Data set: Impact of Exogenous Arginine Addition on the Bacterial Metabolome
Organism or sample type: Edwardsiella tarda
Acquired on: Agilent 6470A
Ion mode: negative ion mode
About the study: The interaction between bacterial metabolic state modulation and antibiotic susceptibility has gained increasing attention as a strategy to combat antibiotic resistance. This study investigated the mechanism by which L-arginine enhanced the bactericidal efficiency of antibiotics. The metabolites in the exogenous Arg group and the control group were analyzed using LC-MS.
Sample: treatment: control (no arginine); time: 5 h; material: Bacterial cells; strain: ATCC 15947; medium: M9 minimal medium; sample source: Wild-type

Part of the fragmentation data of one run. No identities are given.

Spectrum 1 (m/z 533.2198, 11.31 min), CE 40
# Dominant
217.9187 / 268.2359
# Major
397.2465 / 465.2866 / 267.2337 / 158.9767
# Minor
78.9576 / 369.2487 / 130.9823 / 341.2537 / 115.9191 / 260.9020 / 130.9425 / 114.9875
# Trace
226.9667 / 328.8886 / 167.0110 / 68.8999 / 519.7311 / 342.1552

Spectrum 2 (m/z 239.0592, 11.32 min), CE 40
# Dominant
223.0278
# Major
102.9556
# Trace
74.9895 / 91.0207 / 112.9845 / 149.0090 / 224.0278

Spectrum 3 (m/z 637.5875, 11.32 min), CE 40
# Dominant
152.9945
# Major
78.9576
# Minor
220.1427 / 267.2325 / 421.2352 / 220.1167 / 575.3099 / 96.9683
# Trace
268.2358 / 503.2408 / 354.8929 / 91.9647

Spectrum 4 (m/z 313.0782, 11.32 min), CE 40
# Dominant
91.0208 / 217.8820
# Major
74.9894
# Minor
115.9196 / 130.9427 / 152.9948 / 93.0002
# Trace
78.9579 / 176.9586 / 253.2139 / 130.1452 / 174.9553 / 166.2091

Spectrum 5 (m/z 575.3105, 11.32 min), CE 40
# Dominant
152.9946 / 217.7704
# Major
78.9578 / 267.2324 / 116.9271 / 575.3126
# Minor
421.2360 / 115.9195 / 130.9434 / 307.0708 / 174.9561
# Trace
265.3134 / 61.0806 / 345.3979

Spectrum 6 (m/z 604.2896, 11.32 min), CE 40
# Dominant
152.9948
# Major
78.9578 / 267.2323
# Minor
560.3016 / 296.2679 / 421.2366 / 295.2654
# Trace
572.3008 / 292.0611 / 96.9685 / 307.0723 / 115.9196 / 112.9845 / 304.0607 / 153.9987 / 116.9275 / 274.7078

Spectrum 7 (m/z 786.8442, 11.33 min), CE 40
# Dominant
174.9552
# Major
218.8597 / 146.9601 / 378.9187
# Minor
242.9433 / 310.9323 / 218.8859 / 78.9580
# Trace
152.9935 / 736.5015 / 389.7391 / 316.7478 / 374.1451 / 614.9426 / 109.9317 / 154.2030 / 211.1437 / 154.9184

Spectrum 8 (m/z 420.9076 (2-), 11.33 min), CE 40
# Dominant
253.2171
# Minor
152.9947 / 78.9578
# Trace
167.0102 / 110.9840

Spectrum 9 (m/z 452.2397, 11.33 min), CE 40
# Dominant
112.9843
# Major
248.9599
# Minor
255.2327 / 180.9720 / 227.2009
# Trace
78.9577 / 316.9464 / 152.9944

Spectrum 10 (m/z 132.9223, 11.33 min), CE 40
# Dominant
115.9195
# Minor
132.9222
# Trace
116.9195 / 117.9173 / 100.9323

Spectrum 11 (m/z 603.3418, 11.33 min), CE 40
# Dominant
152.9948 / 295.2637
# Major
603.3413 / 78.9579
# Minor
267.2321 / 307.0699 / 220.2690
# Trace
115.9196 / 130.9428 / 220.2427 / 295.2996 / 560.2983 / 399.2455 / 96.9680

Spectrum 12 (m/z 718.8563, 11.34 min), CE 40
# Dominant
174.9551
# Major
146.9599
# Minor
310.9294 / 378.9170 / 218.2141 / 242.9428 / 218.1876
# Trace
152.9946 / 78.9579 / 446.9040 / 267.2343

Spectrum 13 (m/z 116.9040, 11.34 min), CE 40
# Dominant
99.9246
# Minor
100.9246
# Trace
116.9013

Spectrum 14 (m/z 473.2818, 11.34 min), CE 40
# Dominant
473.2818
# Minor
205.1590 / 457.2521
# Trace
200.8795 / 267.1147 / 132.9780 / 268.8681 / 78.9578 / 336.8555 / 268.9536 / 270.0389 / 457.1924

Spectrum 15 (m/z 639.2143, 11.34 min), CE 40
# Dominant
267.2329
# Major
435.2507
# Minor
218.7898 / 503.2374 / 78.9575 / 112.9845 / 167.0106 / 174.9558 / 110.9844
# Trace
152.9953 / 218.7632 / 434.8755 / 146.9606 / 294.7591 / 196.0347

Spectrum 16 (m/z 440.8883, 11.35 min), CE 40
# Dominant
174.9549 / 304.9132
# Major
146.9601
# Minor
118.9648
# Trace
236.9475 / 52.9660

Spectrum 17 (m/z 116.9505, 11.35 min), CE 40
# Dominant
99.9246
# Minor
100.9246

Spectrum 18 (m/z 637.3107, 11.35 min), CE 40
# Dominant
152.9947
# Major
78.9578
# Minor
267.2328 / 421.2378 / 224.8651 / 160.9744 / 227.2005
# Trace
431.1394 / 171.0038 / 224.8426 / 102.9558 / 117.8973 / 159.9376 / 392.7462 / 52.9801

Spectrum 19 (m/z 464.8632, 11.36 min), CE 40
# Dominant
267.2330
# Minor
78.9578
# Trace
268.2363 / 196.0371 / 140.0106

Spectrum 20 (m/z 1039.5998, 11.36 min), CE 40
# Dominant
152.9947 / 78.9578 / 267.2329
# Major
1007.5748
# Trace
96.9684 / 1008.5850 / 268.2377 / 421.2406

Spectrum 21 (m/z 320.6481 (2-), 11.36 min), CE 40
# Dominant
217.8856
# Major
116.9273
# Minor
152.9951 / 78.9580 / 174.9554 / 267.2328 / 146.9605
# Trace
303.4311 / 252.8923 / 114.9904 / 410.4698 / 81.7343 / 66.1868 / 310.8550 / 257.6768 / 125.1456 / 130.5575 / 315.6212 / 126.3659

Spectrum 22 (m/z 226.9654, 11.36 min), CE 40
# Dominant
158.9775 / 130.9824
# Minor
114.9875 / 102.9876 / 86.9926
# Trace
70.9977 / 159.9789

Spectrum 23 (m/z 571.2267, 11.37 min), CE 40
# Dominant
267.2328
# Major
435.2509
# Minor
503.2372 / 78.9578 / 174.9551
# Trace
219.8266 / 167.0106 / 304.9132 / 110.9839 / 146.9599 / 112.9846 / 434.8700 / 268.2365 / 219.8011 / 435.3155

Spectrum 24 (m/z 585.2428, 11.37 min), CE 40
# Dominant
281.2479
# Major
449.2670 / 152.9951 / 78.9578
# Minor
517.2523 / 174.9552 / 167.0106 / 146.9601
# Trace
110.9844 / 112.9842 / 115.9190 / 244.9481 / 84.9339 / 312.9371 / 130.9431 / 96.0534 / 256.2260 / 61.8855 / 204.0265

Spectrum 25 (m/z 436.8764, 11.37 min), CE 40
# Dominant
268.2366
# Minor
267.2330
# Trace
78.9578 / 269.2410 / 110.9840 / 167.0106

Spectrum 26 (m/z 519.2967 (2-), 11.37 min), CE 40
# Dominant
267.2328
# Major
152.9946
# Minor
78.9578 / 519.2970 / 771.3613 / 167.0104
# Trace
451.2683 / 387.1599 / 268.2366 / 178.9483 / 283.2550 / 164.9260 / 254.2207 / 110.9841 / 394.1833 / 617.3607 / 253.2170 / 281.2486 / 295.2646

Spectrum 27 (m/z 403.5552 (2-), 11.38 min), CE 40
# Dominant
267.2327 / 78.9578
# Major
130.9429 / 115.9195 / 134.0459
# Minor
198.9313 / 219.1093 / 100.9321 / 152.9945 / 403.5569
# Trace
158.9242 / 131.9436 / 96.9684 / 268.2371 / 339.0772 / 336.0294 / 728.1572 / 382.5518 / 116.9196 / 381.0911 / 57.1295 / 122.9725

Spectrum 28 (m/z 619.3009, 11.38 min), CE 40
# Dominant
152.9948
# Major
78.9577 / 421.2359
# Minor
218.2537 / 278.9130 / 218.2270
# Trace
414.8914 / 148.9562 / 96.9684 / 267.2330 / 146.9602 / 619.2932 / 115.9194 / 164.9271 / 222.9255 / 250.9175 / 67.8998

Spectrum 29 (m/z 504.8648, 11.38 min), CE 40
# Dominant
268.2361
# Major
436.2545 / 267.2328
# Minor
164.9264 / 218.8377 / 78.9578
# Trace
174.9559 / 167.0108 / 110.9839 / 232.9146 / 437.2570 / 242.9443 / 269.2388 / 136.9312 / 152.9952 / 300.9013 / 146.9601 / 253.2165

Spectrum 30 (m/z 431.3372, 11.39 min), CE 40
# Dominant
158.9775 / 217.9248
# Major
226.9654 / 130.9825
# Minor
114.9876 / 164.9263
# Trace
174.9549 / 146.9605 / 102.9875 / 159.9783 / 345.8772 / 294.8859 / 294.9523 / 136.9309 / 89.0787 / 394.8080 / 112.9851

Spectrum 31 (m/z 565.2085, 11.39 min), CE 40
# Dominant
78.9577 / 519.2000
# Major
167.0103 / 268.9746 / 387.1620 / 164.9265 / 152.9949 / 110.9842
# Minor
159.1016 / 267.2326 / 136.9312 / 455.5228 / 234.1729 / 292.9935 / 53.9720 / 194.9369

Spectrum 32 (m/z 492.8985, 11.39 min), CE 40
# Dominant
267.2325
# Major
295.2637 / 227.2012 / 78.9578
# Minor
152.9946 / 174.9551 / 288.9359 / 424.2480 / 146.9602
# Trace
158.9779 / 268.2363 / 296.2686 / 256.2365 / 130.9823 / 196.0374 / 435.2538 / 253.2181 / 140.0110 / 267.2653 / 114.9875 / 228.2051 / 295.2990

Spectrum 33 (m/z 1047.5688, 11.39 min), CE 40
# Dominant
152.9948 / 267.2327
# Major
78.9578 / 1047.5671
# Trace
560.3000 / 174.9554 / 96.9682 / 268.2379 / 196.0380 / 112.9843 / 464.2815 / 140.0112

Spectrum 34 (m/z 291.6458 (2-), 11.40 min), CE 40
# Dominant
152.9948
# Major
174.9551 / 217.6649 / 253.2170 / 146.9602 / 78.9578
# Minor
160.9754 / 267.2327 / 217.6915 / 112.9842 / 132.9802
# Trace
186.9980 / 268.2345 / 154.8980 / 154.9727 / 291.6435 / 276.9182 / 86.9849 / 161.9459 / 323.8535 / 82.6435 / 118.9653

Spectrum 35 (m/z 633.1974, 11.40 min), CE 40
# Dominant
227.2008
# Major
217.9557 / 78.9577 / 519.2062 / 217.9295 / 167.0108 / 152.9947 / 174.9553 / 255.2340
# Minor
146.9604 / 387.1615 / 164.9257 / 110.9842 / 397.1931 / 267.2325 / 426.5246
# Trace
304.9158 / 429.1917 / 128.0616 / 296.9692 / 67.9554 / 132.8524

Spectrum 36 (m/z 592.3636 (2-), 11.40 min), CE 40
# Dominant
279.2328 / 152.9947 / 267.2329
# Major
296.2672 / 524.3070
# Minor
295.2639 / 217.8179 / 174.9555 / 415.2281
# Trace
280.2373 / 255.2328 / 304.9139 / 548.2996 / 292.0611 / 217.7773 / 224.8648 / 146.9608 / 461.2477 / 125.0965 / 268.2364 / 916.0886 / 373.9906

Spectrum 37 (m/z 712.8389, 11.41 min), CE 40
# Dominant
174.9550 / 304.9130
# Major
146.9601
# Minor
372.9003 / 78.9577 / 440.8883
# Trace
152.9954 / 267.2322 / 304.9487 / 483.2959 / 668.8654 / 155.0605 / 78.9827 / 73.0110 / 100.9738

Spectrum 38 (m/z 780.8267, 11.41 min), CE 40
# Dominant
174.9552 / 304.9137
# Major
146.9602
# Minor
440.8897 / 372.8994 / 78.9579
# Trace
152.9940 / 484.5237

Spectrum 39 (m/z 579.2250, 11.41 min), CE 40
# Dominant
152.9947 / 78.9578
# Major
533.2230 / 102.9556 / 174.9552 / 306.9170 / 164.9264
# Minor
136.9312 / 146.9605 / 381.2064 / 254.9599 / 401.1779 / 268.9747 / 167.0099 / 238.9298 / 227.2015 / 180.9207 / 112.9848 / 253.2175 / 415.1985
# Trace
304.9152 / 96.9683

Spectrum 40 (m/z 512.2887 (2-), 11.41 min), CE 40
# Dominant
267.2327
# Minor
152.9947 / 512.2881 / 78.9578 / 757.3457
# Trace
268.2361 / 603.3427 / 217.8369 / 217.8641

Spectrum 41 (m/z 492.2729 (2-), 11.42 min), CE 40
# Dominant
267.2328 / 492.2668
# Major
295.2643 / 227.2010
# Minor
152.9946 / 424.2483 / 217.7094 / 78.9578 / 288.9360 / 174.9554 / 217.7360
# Trace
256.2363 / 196.0371 / 158.9777 / 253.2170 / 224.0325 / 146.9604 / 215.9626 / 965.8309 / 566.5334

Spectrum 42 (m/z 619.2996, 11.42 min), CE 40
# Dominant
152.9947
# Major
78.9578 / 421.2355 / 278.9145
# Minor
414.8900 / 148.9564 / 174.9557 / 346.9013
# Trace
619.3015 / 96.9683 / 146.9601 / 164.9259 / 250.9200 / 421.2937 / 505.1878 / 442.2071 / 350.8300 / 120.9605 / 463.5306 / 115.9196

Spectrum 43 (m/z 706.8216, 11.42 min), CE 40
# Dominant
174.9552 / 434.8715
# Major
217.9511 / 304.9131 / 146.9603 / 267.2314
# Minor
78.9578 / 502.8609 / 152.9947 / 503.2327
# Trace
435.2538 / 112.9843 / 350.2183 / 88.9281 / 115.8730

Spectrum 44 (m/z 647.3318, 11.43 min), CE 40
# Dominant
152.9947 / 78.9578
# Major
449.2676 / 217.9203
# Minor
174.9556
# Trace
146.9599 / 647.3245 / 306.9189 / 102.9557 / 167.0108 / 164.9270 / 304.9128 / 533.2186 / 96.9682 / 307.9971 / 622.9287 / 277.7779

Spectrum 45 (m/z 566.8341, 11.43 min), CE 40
# Dominant
218.9290 / 164.9263 / 78.9578
# Major
304.9131 / 152.9949 / 158.9771 / 294.8835 / 174.9543 / 520.2053 / 146.9600 / 226.9650 / 130.9824
# Minor
136.9307 / 167.0094 / 388.1655 / 294.9541 / 268.9723 / 255.2310 / 362.8759 / 102.0197 / 516.5653 / 281.1333

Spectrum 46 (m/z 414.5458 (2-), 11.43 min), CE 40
# Dominant
278.9140 / 78.9576
# Major
148.9560
# Minor
218.9204 / 250.9196 / 146.9598 / 120.9608 / 174.9546 / 222.9235
# Trace
224.8591 / 788.5068 / 218.8774 / 346.9008 / 241.9418 / 224.8803 / 115.6550 / 58.8902 / 89.4178 / 80.1867 / 274.6441

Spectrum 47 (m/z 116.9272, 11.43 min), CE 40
# Dominant
116.9276
# Minor
99.9246
# Trace
100.9246

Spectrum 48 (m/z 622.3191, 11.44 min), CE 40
# Dominant
152.9948
# Major
78.9578
# Minor
622.3126 / 267.2324 / 174.9546
# Trace
354.0752 / 304.9139 / 146.9602 / 464.2785 / 418.8956 / 96.9682 / 449.2689

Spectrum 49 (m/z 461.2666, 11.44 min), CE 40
# Dominant
293.2482
# Major
221.1032 / 78.9576
# Minor
185.0210 / 146.9599 / 279.2325 / 461.2633 / 174.9555 / 225.1856 / 176.9907 / 410.4400 / 231.9642 / 449.1472 / 66.9389

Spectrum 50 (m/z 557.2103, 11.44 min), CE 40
# Dominant
148.9560 / 217.7753
# Major
253.2176 / 284.9302 / 216.9430 / 217.8018
# Minor
174.9549 / 78.9577 / 152.9945 / 120.9603 / 421.2383 / 352.9207 / 146.9592 / 489.2211 / 304.9124 / 420.8964
# Trace
413.0244 / 220.8087 / 298.9846 / 130.9606

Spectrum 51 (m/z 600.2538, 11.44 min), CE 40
# Dominant
267.2321 / 464.2755
# Major
152.9946 / 279.2342 / 78.9579
# Minor
533.2227 / 532.2623 / 328.8893 / 115.9194 / 130.9425 / 174.9561 / 248.9009 / 235.7939 / 584.1189 / 68.8842 / 326.7607 / 196.0383

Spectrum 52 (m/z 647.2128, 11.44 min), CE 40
# Dominant
152.9946 / 78.9578
# Major
449.2656
# Minor
174.9555 / 164.9260
# Trace
146.9599 / 306.9181 / 533.2222 / 167.0101 / 224.8630 / 304.9118 / 224.8850 / 307.9983 / 194.9358 / 128.9486 / 96.9689

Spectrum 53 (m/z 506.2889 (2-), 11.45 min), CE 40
# Dominant
267.2327
# Major
152.9948 / 255.2328 / 506.2871
# Minor
78.9577 / 219.0256 / 253.2169 / 268.2357 / 174.9556 / 295.2635 / 254.2203
# Trace
227.2010 / 146.9604 / 219.0513 / 745.3455 / 281.2485 / 757.3436 / 758.3470 / 164.9263 / 143.3667 / 134.4791 / 292.8252

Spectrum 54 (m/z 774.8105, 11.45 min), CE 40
# Dominant
174.9551
# Major
304.9131 / 434.8712 / 146.9600 / 219.1526
# Minor
502.8618 / 78.9579
# Trace
267.2312 / 458.0063 / 339.7292 / 655.7854 / 769.1922 / 336.0966 / 546.5046 / 570.8550 / 503.2418 / 248.9647

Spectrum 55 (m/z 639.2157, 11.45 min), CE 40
# Dominant
174.9552 / 434.8712
# Major
146.9601 / 304.9138
# Minor
267.2331 / 435.2529
# Trace
503.2424 / 78.9579 / 152.9948 / 118.9650 / 502.8633 / 112.9843

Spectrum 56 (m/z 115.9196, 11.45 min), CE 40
# Dominant
115.9197
# Minor
99.9246
# Trace
100.9247

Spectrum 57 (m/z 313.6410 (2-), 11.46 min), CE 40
# Dominant
91.0208 / 217.7777
# Major
176.9617 / 146.9598 / 174.9552 / 115.9191
# Minor
152.9948 / 130.9432 / 217.7517 / 178.9480 / 74.9897 / 148.9556 / 78.9578 / 150.9530 / 267.2338 / 93.0003
# Trace
100.9327 / 154.9496 / 179.0839 / 182.9446 / 177.9497 / 232.2743

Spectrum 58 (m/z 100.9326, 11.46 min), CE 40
# Dominant
100.9324
# Trace
85.9998

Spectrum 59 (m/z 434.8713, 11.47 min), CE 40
# Dominant
267.2330
# Trace
78.9578 / 174.9552 / 110.9839 / 167.0105 / 304.9135 / 146.9599

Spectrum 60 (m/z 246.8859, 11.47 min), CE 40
# Dominant
116.9273
# Major
178.9480 / 150.9529 / 200.8807
# Minor
219.1784 / 172.8846 / 122.9580 / 110.9746
# Trace
99.9244 / 115.9192 / 226.9935 / 178.9924 / 173.9740

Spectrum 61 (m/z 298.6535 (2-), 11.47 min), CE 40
# Dominant
152.9947
# Major
79.9561 / 267.2326 / 217.9655 / 78.9580 / 98.9543
# Minor
278.9859
# Trace
268.2366 / 303.4468 / 176.0707 / 286.0822 / 421.2338 / 94.9234 / 161.9474 / 67.8540 / 365.4347 / 164.9263 / 75.6178 / 111.6102 / 150.0552 / 315.3269

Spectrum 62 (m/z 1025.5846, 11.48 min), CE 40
# Dominant
152.9948
# Major
78.9578 / 267.2327 / 1025.5870
# Minor
560.2989
# Trace
96.9682 / 603.3395

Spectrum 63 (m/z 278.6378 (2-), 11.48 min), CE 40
# Dominant
148.9565 / 120.9609
# Major
217.6669 / 250.9196 / 174.9550 / 152.9948 / 164.9264 / 146.9597 / 227.2011
# Minor
222.9248 / 136.9308 / 78.9577 / 194.9292
# Trace
115.9195 / 99.9243 / 286.0840 / 92.9656 / 104.9582 / 100.9244 / 381.2033 / 118.9645 / 65.0411
